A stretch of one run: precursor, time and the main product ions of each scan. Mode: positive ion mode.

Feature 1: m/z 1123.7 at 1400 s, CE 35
1065.6 (int. 999)
1066.7 (int. 613)
1105.7 (int. 209)
1067.7 (int. 206)
1106.7 (int. 171)
994.5 (int. 75)
1107.8 (int. 70)
1038.8 (int. 47)
995.6 (int. 37)
1037.7 (int. 36)
1095.7 (int. 33)
863.6 (int. 30)
1096.6 (int. 25)
898.5 (int. 22)
948.6 (int. 19)
1061.6 (int. 15)
949.6 (int. 13)
1039.7 (int. 13)

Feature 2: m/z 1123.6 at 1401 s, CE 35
1065.6 (int. 999)
1066.6 (int. 592)
1105.7 (int. 210)
1067.7 (int. 174)
1106.7 (int. 165)
994.6 (int. 83)
1107.6 (int. 41)
995.6 (int. 36)
1095.6 (int. 34)
1037.6 (int. 33)
1038.6 (int. 28)
1096.7 (int. 26)
863.5 (int. 21)
864.6 (int. 17)
949.6 (int. 13)
1061.6 (int. 13)
996.7 (int. 13)
898.7 (int. 12)

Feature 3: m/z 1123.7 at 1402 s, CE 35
1065.6 (int. 999)
1066.6 (int. 602)
1105.6 (int. 232)
1067.6 (int. 175)
1106.6 (int. 168)
994.7 (int. 66)
1107.7 (int. 55)
995.7 (int. 40)
1095.7 (int. 34)
1037.6 (int. 32)
1038.7 (int. 27)
1096.6 (int. 23)
863.4 (int. 20)
898.5 (int. 17)
864.5 (int. 13)
996.6 (int. 13)
881.6 (int. 11)
899.7 (int. 11)

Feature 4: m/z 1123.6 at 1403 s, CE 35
1065.7 (int. 999)
1066.6 (int. 617)
1105.7 (int. 262)
1067.7 (int. 186)
1106.7 (int. 165)
994.6 (int. 71)
1107.7 (int. 55)
995.7 (int. 41)
1037.7 (int. 32)
863.4 (int. 27)
1095.6 (int. 25)
1096.6 (int. 20)
1061.7 (int. 19)
1038.6 (int. 19)
898.6 (int. 15)
996.7 (int. 12)
767.4 (int. 12)
948.6 (int. 11)

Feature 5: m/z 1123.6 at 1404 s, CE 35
1065.6 (int. 999)
1066.6 (int. 660)
1105.7 (int. 250)
1067.7 (int. 198)
1106.7 (int. 159)
994.6 (int. 96)
1107.7 (int. 61)
995.7 (int. 51)
1037.7 (int. 37)
1095.6 (int. 36)
1038.7 (int. 31)
863.6 (int. 30)
1061.7 (int. 24)
864.7 (int. 14)
1096.6 (int. 14)
898.7 (int. 14)
996.6 (int. 13)
948.7 (int. 13)

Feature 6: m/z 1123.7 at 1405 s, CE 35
1065.6 (int. 999)
1066.6 (int. 578)
1105.6 (int. 226)
1067.6 (int. 180)
1106.6 (int. 151)
994.6 (int. 57)
1107.7 (int. 54)
995.7 (int. 46)
1095.6 (int. 46)
1038.6 (int. 30)
864.6 (int. 28)
863.5 (int. 25)
1037.6 (int. 23)
1096.6 (int. 17)
1061.8 (int. 17)
948.8 (int. 16)
898.5 (int. 13)
994.0 (int. 12)

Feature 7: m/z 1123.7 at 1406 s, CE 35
1065.6 (int. 999)
1066.6 (int. 594)
1105.7 (int. 224)
1067.6 (int. 183)
1106.7 (int. 129)
994.5 (int. 63)
1107.7 (int. 53)
995.6 (int. 43)
1095.7 (int. 41)
1038.6 (int. 36)
1037.7 (int. 36)
1096.6 (int. 27)
863.4 (int. 24)
1061.7 (int. 21)
898.6 (int. 20)
864.5 (int. 15)
949.7 (int. 13)
1062.8 (int. 12)

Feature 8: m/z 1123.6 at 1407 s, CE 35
1065.6 (int. 999)
1066.6 (int. 660)
1105.6 (int. 239)
1067.6 (int. 198)
1106.7 (int. 142)
994.6 (int. 77)
995.7 (int. 56)
1037.6 (int. 41)
1107.7 (int. 35)
863.5 (int. 33)
1038.7 (int. 30)
1096.6 (int. 23)
1095.7 (int. 23)
864.6 (int. 19)
948.8 (int. 14)
1061.7 (int. 13)
1062.7 (int. 12)
898.4 (int. 12)

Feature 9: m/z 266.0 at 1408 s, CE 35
249.2 (int. 999)

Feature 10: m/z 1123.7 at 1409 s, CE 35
1065.6 (int. 999)
1066.7 (int. 671)
1105.7 (int. 233)
1106.7 (int. 177)
1067.7 (int. 172)
994.6 (int. 71)
1107.7 (int. 51)
1037.7 (int. 47)
1095.6 (int. 42)
995.6 (int. 37)
863.6 (int. 26)
1038.7 (int. 23)
1096.7 (int. 17)
996.7 (int. 17)
881.5 (int. 15)
898.5 (int. 15)
864.6 (int. 15)
1061.7 (int. 11)

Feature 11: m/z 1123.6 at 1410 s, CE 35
1065.6 (int. 999)
1066.6 (int. 627)
1105.7 (int. 245)
1067.7 (int. 180)
1106.7 (int. 125)
994.6 (int. 78)
1107.7 (int. 55)
995.7 (int. 41)
1095.6 (int. 40)
1037.6 (int. 38)
1038.6 (int. 22)
1096.7 (int. 22)
863.4 (int. 20)
898.5 (int. 19)
1062.6 (int. 15)
948.7 (int. 14)
864.4 (int. 12)
1061.7 (int. 11)

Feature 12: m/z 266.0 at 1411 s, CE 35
249.1 (int. 999)

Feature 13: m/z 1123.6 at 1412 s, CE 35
1065.6 (int. 999)
1066.6 (int. 578)
1105.6 (int. 240)
1067.7 (int. 185)
1106.7 (int. 143)
994.5 (int. 83)
1107.7 (int. 59)
995.6 (int. 49)
863.5 (int. 41)
1037.7 (int. 38)
1095.7 (int. 34)
1038.6 (int. 28)
1096.7 (int. 22)
898.6 (int. 16)
864.6 (int. 14)
996.7 (int. 12)
948.8 (int. 11)
1062.8 (int. 11)

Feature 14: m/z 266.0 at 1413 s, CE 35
249.1 (int. 999)
245.0 (int. 21)

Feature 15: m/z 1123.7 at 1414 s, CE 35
1065.6 (int. 999)
1066.6 (int. 639)
1067.7 (int. 261)
1105.7 (int. 227)
1106.7 (int. 132)
994.6 (int. 90)
1107.7 (int. 65)
995.6 (int. 43)
1038.7 (int. 36)
1037.8 (int. 34)
1095.6 (int. 31)
863.5 (int. 19)
864.6 (int. 16)
1096.7 (int. 14)
996.6 (int. 13)
948.7 (int. 11)
1048.7 (int. 11)
1062.8 (int. 11)

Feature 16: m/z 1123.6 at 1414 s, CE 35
1065.6 (int. 999)
1066.6 (int. 609)
1105.6 (int. 215)
1106.7 (int. 158)
1067.6 (int. 146)
994.6 (int. 79)
995.6 (int. 49)
1107.7 (int. 45)
1037.6 (int. 33)
1095.6 (int. 31)
1038.6 (int. 25)
863.5 (int. 25)
1096.6 (int. 20)
948.7 (int. 18)
898.6 (int. 17)
864.6 (int. 14)
996.7 (int. 13)
1061.7 (int. 12)

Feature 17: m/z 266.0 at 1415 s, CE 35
249.2 (int. 999)
248.6 (int. 76)
244.9 (int. 24)

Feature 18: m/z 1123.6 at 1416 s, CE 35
1065.6 (int. 999)
1066.6 (int. 606)
1105.7 (int. 260)
1067.6 (int. 178)
1106.6 (int. 156)
994.5 (int. 83)
995.6 (int. 58)
1107.8 (int. 41)
1095.7 (int. 36)
1037.6 (int. 27)
863.5 (int. 25)
1038.5 (int. 18)
1039.7 (int. 16)
1096.7 (int. 15)
898.6 (int. 15)
996.6 (int. 12)
948.7 (int. 12)
899.7 (int. 12)

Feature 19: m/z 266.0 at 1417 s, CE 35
249.1 (int. 999)

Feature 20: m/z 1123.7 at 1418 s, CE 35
1065.6 (int. 999)
1066.6 (int. 588)
1105.7 (int. 258)
1067.6 (int. 205)
1106.6 (int. 171)
994.6 (int. 91)
1095.5 (int. 55)
1107.6 (int. 48)
995.6 (int. 40)
1037.6 (int. 37)
1038.6 (int. 31)
1096.7 (int. 23)
864.5 (int. 21)
898.5 (int. 20)
996.5 (int. 17)
863.3 (int. 16)
1061.6 (int. 16)
1039.6 (int. 13)

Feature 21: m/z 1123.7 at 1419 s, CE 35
1065.6 (int. 999)
1066.6 (int. 589)
1105.6 (int. 248)
1067.7 (int. 198)
1106.7 (int. 153)
994.5 (int. 63)
1107.7 (int. 50)
1095.7 (int. 40)
995.6 (int. 39)
1037.6 (int. 32)
864.6 (int. 26)
863.4 (int. 23)
1096.7 (int. 22)
1038.6 (int. 21)
898.5 (int. 17)
996.6 (int. 15)
1061.8 (int. 15)
948.8 (int. 10)

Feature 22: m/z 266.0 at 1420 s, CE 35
249.1 (int. 999)
247.7 (int. 11)

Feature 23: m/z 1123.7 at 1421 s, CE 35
1065.7 (int. 999)
1066.7 (int. 625)
1105.7 (int. 224)
1067.6 (int. 183)
1106.7 (int. 147)
994.5 (int. 90)
1107.7 (int. 56)
995.6 (int. 51)
1037.7 (int. 41)
1095.6 (int. 33)
1038.7 (int. 29)
1096.7 (int. 24)
863.5 (int. 22)
996.8 (int. 19)
898.5 (int. 18)
1061.7 (int. 16)
948.5 (int. 14)
1039.8 (int. 12)

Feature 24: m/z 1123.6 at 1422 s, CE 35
1065.6 (int. 999)
1066.6 (int. 614)
1105.6 (int. 204)
1067.6 (int. 188)
1106.7 (int. 140)
994.6 (int. 67)
1107.7 (int. 51)
995.7 (int. 47)
1037.6 (int. 40)
1095.6 (int. 34)
863.4 (int. 21)
1038.7 (int. 20)
1096.7 (int. 18)
948.5 (int. 16)
864.5 (int. 13)
898.6 (int. 13)
1061.6 (int. 13)
899.7 (int. 11)

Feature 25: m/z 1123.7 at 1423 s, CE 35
1065.6 (int. 999)
1066.6 (int. 668)
1105.6 (int. 271)
1067.6 (int. 218)
1106.6 (int. 172)
994.6 (int. 81)
1107.7 (int. 51)
995.5 (int. 46)
1037.6 (int. 38)
1095.5 (int. 32)
863.4 (int. 28)
1096.6 (int. 27)
1038.8 (int. 20)
898.6 (int. 18)
948.6 (int. 18)
864.4 (int. 14)
899.6 (int. 14)
996.4 (int. 12)

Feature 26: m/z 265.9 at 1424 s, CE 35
249.0 (int. 999)

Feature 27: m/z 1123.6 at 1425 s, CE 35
1065.6 (int. 999)
1066.6 (int. 615)
1105.6 (int. 245)
1067.7 (int. 182)
1106.6 (int. 142)
994.7 (int. 66)
1107.7 (int. 49)
995.7 (int. 49)
1095.6 (int. 27)
1037.6 (int. 26)
1038.5 (int. 25)
863.4 (int. 23)
1096.6 (int. 20)
898.6 (int. 18)
899.6 (int. 15)
948.5 (int. 13)
949.8 (int. 12)
996.6 (int. 11)

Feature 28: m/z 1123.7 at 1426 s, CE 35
1065.6 (int. 999)
1066.6 (int. 552)
1105.7 (int. 238)
1067.7 (int. 202)
1106.7 (int. 149)
994.5 (int. 60)
1107.6 (int. 51)
995.7 (int. 45)
1095.7 (int. 44)
1037.6 (int. 34)
1038.8 (int. 24)
863.5 (int. 19)
864.5 (int. 17)
1096.8 (int. 16)
898.6 (int. 15)
1039.9 (int. 12)
856.5 (int. 11)
899.5 (int. 11)

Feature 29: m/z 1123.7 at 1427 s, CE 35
1065.7 (int. 999)
1066.7 (int. 619)
1105.7 (int. 226)
1067.8 (int. 202)
1106.7 (int. 153)
994.6 (int. 71)
995.6 (int. 51)
1107.9 (int. 37)
1095.6 (int. 36)
1037.7 (int. 28)
863.6 (int. 20)
1096.7 (int. 19)
1061.7 (int. 19)
1038.6 (int. 19)
898.6 (int. 13)
948.5 (int. 13)
864.6 (int. 12)
996.7 (int. 12)

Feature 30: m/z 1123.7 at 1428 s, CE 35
1065.6 (int. 999)
1066.6 (int. 599)
1105.6 (int. 242)
1067.7 (int. 182)
1106.6 (int. 157)
994.7 (int. 60)
1107.7 (int. 60)
1095.6 (int. 41)
995.5 (int. 41)
1037.7 (int. 37)
863.6 (int. 30)
898.6 (int. 23)
1061.7 (int. 21)
1038.7 (int. 21)
1096.6 (int. 20)
1062.7 (int. 13)
864.7 (int. 12)
996.6 (int. 12)

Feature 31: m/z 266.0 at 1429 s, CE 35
249.0 (int. 999)
247.0 (int. 16)

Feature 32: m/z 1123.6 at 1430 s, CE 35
1065.7 (int. 999)
1066.6 (int. 613)
1105.6 (int. 226)
1067.7 (int. 198)
1106.6 (int. 149)
994.5 (int. 70)
1107.6 (int. 46)
995.7 (int. 37)
1037.6 (int. 28)
863.4 (int. 28)
1095.6 (int. 26)
1096.7 (int. 21)
1038.7 (int. 18)
996.6 (int. 16)
864.6 (int. 15)
898.6 (int. 11)
1062.6 (int. 10)
949.4 (int. 10)

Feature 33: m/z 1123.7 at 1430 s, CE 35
1065.6 (int. 999)
1066.7 (int. 606)
1105.6 (int. 236)
1067.6 (int. 199)
1106.7 (int. 169)
995.6 (int. 53)
994.6 (int. 52)
1107.8 (int. 49)
863.5 (int. 39)
1096.6 (int. 28)
996.6 (int. 25)
1037.6 (int. 25)
1038.6 (int. 24)
1095.6 (int. 22)
864.6 (int. 16)
1061.7 (int. 14)
948.7 (int. 10)
898.5 (int. 10)

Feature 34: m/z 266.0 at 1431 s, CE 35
249.0 (int. 999)
247.2 (int. 13)

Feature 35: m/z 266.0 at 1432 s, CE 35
249.1 (int. 999)
247.0 (int. 19)

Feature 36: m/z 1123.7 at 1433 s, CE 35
1065.6 (int. 999)
1066.6 (int. 587)
1105.6 (int. 235)
1067.6 (int. 190)
1106.7 (int. 152)
994.6 (int. 79)
1107.7 (int. 48)
995.6 (int. 48)
1037.6 (int. 36)
1095.7 (int. 35)
863.5 (int. 26)
1038.6 (int. 25)
1096.7 (int. 20)
898.5 (int. 18)
948.6 (int. 15)
1061.7 (int. 14)
785.5 (int. 14)

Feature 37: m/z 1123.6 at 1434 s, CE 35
1065.6 (int. 999)
1066.7 (int. 609)
1105.7 (int. 236)
1067.8 (int. 218)
1106.7 (int. 153)
994.7 (int. 72)
1107.7 (int. 44)
995.5 (int. 37)
1037.7 (int. 35)
1095.7 (int. 32)
863.5 (int. 25)
1038.7 (int. 25)
1096.8 (int. 16)
864.4 (int. 15)
948.6 (int. 14)
1062.8 (int. 13)
996.6 (int. 13)
898.3 (int. 11)

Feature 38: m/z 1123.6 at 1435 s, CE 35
1065.6 (int. 999)
1066.6 (int. 596)
1105.6 (int. 258)
1067.6 (int. 186)
1106.7 (int. 140)
994.5 (int. 83)
995.6 (int. 50)
1107.7 (int. 50)
1037.6 (int. 33)
1095.6 (int. 30)
863.5 (int. 27)
1038.6 (int. 22)
1096.7 (int. 20)
948.6 (int. 19)
898.6 (int. 13)
1061.7 (int. 13)
864.5 (int. 13)
949.6 (int. 11)

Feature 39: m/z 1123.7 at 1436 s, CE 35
1065.6 (int. 999)
1066.7 (int. 655)
1105.6 (int. 229)
1067.6 (int. 195)
1106.7 (int. 150)
994.6 (int. 86)
1107.7 (int. 61)
995.6 (int. 40)
1095.6 (int. 34)
1037.6 (int. 32)
1038.7 (int. 26)
863.4 (int. 25)
1096.6 (int. 20)
898.5 (int. 20)
1061.7 (int. 19)
996.6 (int. 18)
948.7 (int. 15)
899.4 (int. 14)

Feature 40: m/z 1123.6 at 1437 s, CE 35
1065.6 (int. 999)
1066.7 (int. 620)
1105.6 (int. 239)
1067.7 (int. 197)
1106.7 (int. 149)
994.6 (int. 65)
1107.6 (int. 52)
995.6 (int. 45)
1095.7 (int. 37)
1037.7 (int. 36)
1096.6 (int. 27)
1038.7 (int. 26)
863.5 (int. 23)
1061.6 (int. 15)
948.7 (int. 14)
1062.7 (int. 13)
899.6 (int. 13)
996.7 (int. 12)

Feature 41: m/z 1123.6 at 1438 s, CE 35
1065.6 (int. 999)
1066.6 (int. 575)
1105.6 (int. 201)
1067.6 (int. 189)
1106.7 (int. 160)
994.6 (int. 67)
1107.8 (int. 48)
1037.6 (int. 39)
995.6 (int. 36)
1095.6 (int. 34)
1038.7 (int. 31)
863.5 (int. 24)
1061.7 (int. 20)
864.6 (int. 18)
996.6 (int. 17)
1096.7 (int. 16)
898.6 (int. 15)
948.7 (int. 12)

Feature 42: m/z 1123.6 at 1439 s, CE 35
1065.6 (int. 999)
1066.6 (int. 603)
1105.7 (int. 205)
1106.6 (int. 178)
1067.6 (int. 174)
994.6 (int. 63)
995.6 (int. 46)
1107.6 (int. 43)
1037.6 (int. 41)
1095.6 (int. 39)
898.6 (int. 23)
1096.7 (int. 23)
1038.6 (int. 18)
863.5 (int. 17)
996.6 (int. 16)
1061.7 (int. 12)
948.6 (int. 12)
1039.7 (int. 11)

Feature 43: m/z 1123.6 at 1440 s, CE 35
1065.6 (int. 999)
1066.6 (int. 632)
1105.7 (int. 267)
1067.6 (int. 187)
1106.6 (int. 144)
994.7 (int. 72)
1107.7 (int. 57)
1037.6 (int. 41)
995.6 (int. 41)
1095.6 (int. 35)
1038.6 (int. 34)
898.7 (int. 26)
1096.6 (int. 21)
948.6 (int. 19)
863.5 (int. 19)
996.7 (int. 14)
1061.8 (int. 13)
864.5 (int. 12)

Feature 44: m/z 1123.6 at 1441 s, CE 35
1065.6 (int. 999)
1066.6 (int. 609)
1105.6 (int. 232)
1067.6 (int. 168)
1106.7 (int. 139)
994.6 (int. 81)
995.6 (int. 47)
1107.8 (int. 38)
1095.7 (int. 37)
1037.6 (int. 35)
863.4 (int. 27)
1038.6 (int. 27)
1096.6 (int. 25)
898.6 (int. 25)
899.5 (int. 15)
1061.7 (int. 13)
1062.8 (int. 13)
1039.7 (int. 13)

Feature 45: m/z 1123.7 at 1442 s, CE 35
1065.6 (int. 999)
1066.6 (int. 652)
1105.7 (int. 248)
1067.6 (int. 193)
1106.7 (int. 146)
994.5 (int. 67)
1107.7 (int. 64)
1095.6 (int. 37)
995.6 (int. 36)
1038.6 (int. 34)
863.6 (int. 28)
1037.6 (int. 27)
898.6 (int. 23)
1096.6 (int. 22)
864.6 (int. 21)
1061.6 (int. 13)
948.5 (int. 12)
996.6 (int. 11)

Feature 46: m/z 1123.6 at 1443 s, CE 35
1065.6 (int. 999)
1066.6 (int. 665)
1105.6 (int. 262)
1067.7 (int. 203)
1106.6 (int. 147)
994.6 (int. 70)
1107.8 (int. 55)
1095.6 (int. 46)
995.7 (int. 38)
1037.5 (int. 30)
1038.6 (int. 26)
948.9 (int. 23)
1096.6 (int. 20)
898.6 (int. 15)
863.5 (int. 14)
996.7 (int. 12)
1062.7 (int. 12)
767.5 (int. 11)

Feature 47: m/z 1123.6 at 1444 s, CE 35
1065.6 (int. 999)
1066.6 (int. 632)
1105.7 (int. 237)
1067.6 (int. 199)
1106.7 (int. 140)
994.5 (int. 63)
995.7 (int. 47)
1107.7 (int. 47)
1038.6 (int. 35)
1095.6 (int. 30)
1037.6 (int. 27)
863.6 (int. 23)
1096.6 (int. 20)
898.5 (int. 18)
864.5 (int. 15)
996.7 (int. 15)
948.6 (int. 14)
1061.6 (int. 14)

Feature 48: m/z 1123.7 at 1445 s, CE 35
1065.6 (int. 999)
1066.6 (int. 698)
1105.6 (int. 228)
1067.7 (int. 204)
1106.7 (int. 156)
994.6 (int. 89)
1107.6 (int. 56)
1095.6 (int. 42)
995.6 (int. 37)
863.5 (int. 30)
1096.7 (int. 29)
1038.6 (int. 26)
1037.6 (int. 24)
996.7 (int. 15)
948.5 (int. 15)
1061.6 (int. 14)
1063.1 (int. 13)
864.4 (int. 11)

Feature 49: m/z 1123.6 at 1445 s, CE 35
1065.6 (int. 999)
1066.6 (int. 639)
1105.6 (int. 229)
1067.6 (int. 198)
1106.6 (int. 190)
994.6 (int. 76)
1037.5 (int. 49)
1107.7 (int. 47)
1095.7 (int. 40)
995.6 (int. 34)
1038.7 (int. 23)
863.4 (int. 21)
864.5 (int. 21)
898.6 (int. 20)
1096.7 (int. 19)
996.8 (int. 14)
856.6 (int. 12)

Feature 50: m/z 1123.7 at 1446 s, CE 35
1065.6 (int. 999)
1066.6 (int. 582)
1105.7 (int. 227)
1067.7 (int. 204)
1106.7 (int. 145)
994.6 (int. 73)
1107.7 (int. 56)
995.6 (int. 37)
1095.6 (int. 32)
1038.7 (int. 29)
1037.6 (int. 27)
863.5 (int. 27)
1096.6 (int. 19)
898.6 (int. 18)
996.7 (int. 16)
1061.7 (int. 13)
864.6 (int. 12)

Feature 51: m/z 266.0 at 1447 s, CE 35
249.0 (int. 999)

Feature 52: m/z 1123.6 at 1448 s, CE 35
1065.6 (int. 999)
1066.6 (int. 712)
1105.7 (int. 242)
1067.7 (int. 186)
1106.6 (int. 158)
994.5 (int. 85)
1107.6 (int. 53)
995.6 (int. 43)
1038.6 (int. 42)
1037.6 (int. 35)
1096.7 (int. 31)
1095.7 (int. 30)
898.5 (int. 26)
864.5 (int. 24)
863.5 (int. 24)
949.7 (int. 20)
996.7 (int. 16)
1061.6 (int. 15)

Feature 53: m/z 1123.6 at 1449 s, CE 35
1065.7 (int. 999)
1066.6 (int. 582)
1105.7 (int. 240)
1067.7 (int. 145)
1106.7 (int. 140)
994.6 (int. 75)
1107.6 (int. 47)
1037.6 (int. 41)
995.6 (int. 36)
1095.8 (int. 31)
1038.7 (int. 28)
863.6 (int. 24)
1096.7 (int. 20)
898.6 (int. 20)
864.5 (int. 19)
1061.7 (int. 18)
996.6 (int. 15)
1039.7 (int. 11)

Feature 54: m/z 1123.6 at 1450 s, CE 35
1065.6 (int. 999)
1066.6 (int. 614)
1105.7 (int. 205)
1067.7 (int. 150)
1106.7 (int. 142)
994.6 (int. 86)
1107.7 (int. 50)
995.6 (int. 42)
1037.7 (int. 32)
863.5 (int. 24)
1095.6 (int. 23)
1038.6 (int. 23)
1096.6 (int. 16)
948.5 (int. 16)
864.5 (int. 14)
1062.6 (int. 10)
899.6 (int. 10)

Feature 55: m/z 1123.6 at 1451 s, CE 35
1065.6 (int. 999)
1066.6 (int. 616)
1105.7 (int. 216)
1067.7 (int. 181)
1106.7 (int. 152)
1107.7 (int. 63)
994.6 (int. 62)
1037.6 (int. 41)
995.6 (int. 39)
863.4 (int. 36)
1095.6 (int. 30)
1038.6 (int. 29)
1096.7 (int. 22)
898.6 (int. 20)
899.6 (int. 14)
1061.7 (int. 12)
1062.8 (int. 12)
948.7 (int. 12)

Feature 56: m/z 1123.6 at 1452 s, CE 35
1065.6 (int. 999)
1066.7 (int. 611)
1105.6 (int. 237)
1067.7 (int. 174)
1106.7 (int. 161)
994.5 (int. 95)
1107.8 (int. 57)
995.6 (int. 49)
1037.7 (int. 42)
1095.7 (int. 29)
1038.8 (int. 29)
1096.6 (int. 22)
863.4 (int. 21)
1061.7 (int. 14)
1039.8 (int. 13)
996.6 (int. 11)
948.7 (int. 10)

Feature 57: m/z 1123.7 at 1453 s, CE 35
1065.6 (int. 999)
1066.6 (int. 591)
1105.6 (int. 258)
1067.6 (int. 179)
1106.6 (int. 144)
994.6 (int. 85)
1107.7 (int. 60)
1095.6 (int. 32)
995.6 (int. 28)
1037.5 (int. 27)
898.6 (int. 22)
1096.6 (int. 22)
1038.7 (int. 21)
996.6 (int. 21)
863.6 (int. 19)
949.6 (int. 19)
1062.7 (int. 12)
819.5 (int. 11)

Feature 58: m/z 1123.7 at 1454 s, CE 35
1065.6 (int. 999)
1066.6 (int. 602)
1105.6 (int. 244)
1067.6 (int. 212)
1106.6 (int. 147)
994.6 (int. 70)
1107.7 (int. 53)
995.6 (int. 42)
1095.6 (int. 34)
1038.7 (int. 26)
1037.6 (int. 25)
1096.7 (int. 23)
864.7 (int. 19)
996.6 (int. 17)
898.5 (int. 15)
949.6 (int. 15)
863.5 (int. 14)
1061.8 (int. 12)

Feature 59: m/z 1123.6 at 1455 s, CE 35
1065.6 (int. 999)
1066.6 (int. 709)
1105.7 (int. 294)
1067.7 (int. 211)
1106.6 (int. 172)
994.6 (int. 86)
995.6 (int. 47)
1107.7 (int. 44)
1038.7 (int. 42)
1037.6 (int. 40)
1095.6 (int. 30)
863.5 (int. 28)
1096.6 (int. 22)
898.7 (int. 20)
1097.8 (int. 15)
899.6 (int. 15)
996.6 (int. 14)
1039.6 (int. 14)

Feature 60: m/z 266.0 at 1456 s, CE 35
249.0 (int. 999)

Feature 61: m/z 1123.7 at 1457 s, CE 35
1065.7 (int. 999)
1066.7 (int. 622)
1105.7 (int. 249)
1067.8 (int. 169)
1106.7 (int. 148)
994.6 (int. 61)
995.5 (int. 47)
1107.7 (int. 47)
1095.6 (int. 41)
863.5 (int. 32)
1038.7 (int. 26)
1037.7 (int. 26)
1096.7 (int. 23)
898.6 (int. 21)
996.6 (int. 19)
864.6 (int. 14)
948.6 (int. 12)
881.4 (int. 12)

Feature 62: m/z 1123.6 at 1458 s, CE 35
1065.6 (int. 999)
1066.6 (int. 559)
1105.7 (int. 223)
1067.7 (int. 176)
1106.7 (int. 144)
994.5 (int. 84)
995.6 (int. 48)
1107.7 (int. 45)
1095.7 (int. 38)
1038.6 (int. 35)
1037.6 (int. 32)
863.5 (int. 23)
1096.7 (int. 21)
1062.8 (int. 17)
864.4 (int. 15)
1061.8 (int. 14)
898.6 (int. 14)
948.7 (int. 12)

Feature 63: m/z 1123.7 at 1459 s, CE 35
1065.6 (int. 999)
1066.6 (int. 565)
1105.7 (int. 218)
1067.7 (int. 162)
1106.7 (int. 134)
994.7 (int. 81)
1107.7 (int. 52)
995.6 (int. 43)
1095.6 (int. 41)
1037.6 (int. 34)
1096.6 (int. 25)
863.6 (int. 22)
1038.6 (int. 17)
996.6 (int. 13)
898.4 (int. 13)
881.6 (int. 12)

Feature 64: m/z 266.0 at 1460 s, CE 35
249.1 (int. 999)

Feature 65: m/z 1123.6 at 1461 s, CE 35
1065.6 (int. 999)
1066.6 (int. 622)
1105.7 (int. 232)
1067.7 (int. 202)
1106.7 (int. 141)
994.6 (int. 67)
1107.7 (int. 53)
995.5 (int. 45)
1037.7 (int. 40)
1095.6 (int. 33)
1038.6 (int. 24)
1096.7 (int. 22)
863.5 (int. 21)
898.4 (int. 21)
1061.7 (int. 16)
864.5 (int. 15)
996.6 (int. 14)
899.6 (int. 13)

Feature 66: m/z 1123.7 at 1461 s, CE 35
1065.7 (int. 999)
1066.6 (int. 709)
1105.7 (int. 237)
1067.6 (int. 222)
1106.7 (int. 158)
994.5 (int. 62)
1107.7 (int. 60)
995.5 (int. 43)
1095.7 (int. 38)
1038.7 (int. 30)
1037.6 (int. 29)
863.4 (int. 26)
1096.8 (int. 24)
898.5 (int. 23)
899.7 (int. 15)
1105.0 (int. 13)
881.5 (int. 13)
1061.6 (int. 12)

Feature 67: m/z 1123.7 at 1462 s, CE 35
1065.6 (int. 999)
1066.6 (int. 577)
1105.7 (int. 224)
1067.6 (int. 213)
1106.7 (int. 149)
994.5 (int. 62)
1107.7 (int. 51)
1037.7 (int. 41)
995.6 (int. 39)
1096.7 (int. 33)
1095.6 (int. 30)
863.5 (int. 30)
1038.7 (int. 19)
1061.6 (int. 17)
898.7 (int. 15)
785.5 (int. 12)
948.7 (int. 11)
864.5 (int. 11)

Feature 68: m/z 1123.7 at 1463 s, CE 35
1065.6 (int. 999)
1066.6 (int. 568)
1105.7 (int. 229)
1067.6 (int. 197)
1106.7 (int. 148)
994.5 (int. 63)
995.6 (int. 59)
1107.8 (int. 48)
1095.7 (int. 36)
1037.6 (int. 27)
863.4 (int. 27)
864.6 (int. 22)
1096.6 (int. 21)
1038.6 (int. 20)
898.5 (int. 17)
996.6 (int. 15)
1061.7 (int. 13)

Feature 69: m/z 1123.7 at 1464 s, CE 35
1065.6 (int. 999)
1066.6 (int. 558)
1105.7 (int. 219)
1067.6 (int. 181)
1106.6 (int. 144)
994.5 (int. 80)
1107.7 (int. 52)
995.6 (int. 46)
1095.5 (int. 34)
1037.6 (int. 29)
1096.7 (int. 25)
1038.6 (int. 24)
863.4 (int. 22)
864.5 (int. 17)
898.6 (int. 15)
996.7 (int. 15)
1061.7 (int. 14)

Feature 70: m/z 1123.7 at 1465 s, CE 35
1065.7 (int. 999)
1066.6 (int. 592)
1105.7 (int. 227)
1067.7 (int. 181)
1106.7 (int. 158)
994.6 (int. 92)
1038.8 (int. 44)
1107.6 (int. 42)
1095.6 (int. 38)
995.6 (int. 37)
863.5 (int. 34)
1037.7 (int. 29)
1096.8 (int. 19)
996.7 (int. 14)
1097.7 (int. 14)
881.5 (int. 13)
948.5 (int. 13)
864.2 (int. 11)

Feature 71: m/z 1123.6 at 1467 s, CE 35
1065.6 (int. 999)
1066.6 (int. 639)
1105.6 (int. 229)
1067.7 (int. 161)
1106.6 (int. 148)
995.6 (int. 61)
1107.7 (int. 59)
994.6 (int. 56)
1095.7 (int. 32)
1037.7 (int. 29)
1038.6 (int. 27)
1096.7 (int. 26)
863.5 (int. 25)
948.7 (int. 20)
899.6 (int. 17)
996.5 (int. 16)
1061.7 (int. 14)
864.5 (int. 14)

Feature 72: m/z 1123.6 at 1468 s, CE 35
1065.6 (int. 999)
1066.7 (int. 571)
1105.6 (int. 219)
1067.6 (int. 198)
1106.7 (int. 164)
994.6 (int. 73)
1107.8 (int. 58)
995.6 (int. 42)
863.4 (int. 38)
1037.6 (int. 37)
1095.7 (int. 32)
1096.8 (int. 24)
948.8 (int. 20)
1038.7 (int. 19)
1062.8 (int. 17)
1061.7 (int. 16)
1097.7 (int. 15)
996.6 (int. 15)

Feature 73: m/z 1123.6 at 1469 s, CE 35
1065.6 (int. 999)
1066.6 (int. 608)
1105.6 (int. 224)
1067.6 (int. 214)
1106.6 (int. 141)
994.6 (int. 66)
1037.6 (int. 48)
1107.7 (int. 48)
995.6 (int. 46)
1095.7 (int. 40)
1038.6 (int. 32)
898.5 (int. 25)
863.5 (int. 25)
1096.7 (int. 16)
996.5 (int. 14)
864.4 (int. 13)
976.6 (int. 13)
948.7 (int. 13)

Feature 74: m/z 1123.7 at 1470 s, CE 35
1065.6 (int. 999)
1066.6 (int. 635)
1105.6 (int. 226)
1067.6 (int. 195)
1106.7 (int. 158)
994.6 (int. 75)
1107.7 (int. 43)
1037.6 (int. 35)
995.6 (int. 34)
1038.7 (int. 33)
1095.6 (int. 27)
863.4 (int. 24)
898.6 (int. 21)
864.5 (int. 20)
1096.6 (int. 20)
1062.6 (int. 14)
881.6 (int. 14)
948.7 (int. 14)

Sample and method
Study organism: Lotus japonicus
Instrument: LTQ-FT (Thermo Fisher Scientific)
Sample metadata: organism: Lotus japonicus; tissue: stem; ecotype: MG-20
Study: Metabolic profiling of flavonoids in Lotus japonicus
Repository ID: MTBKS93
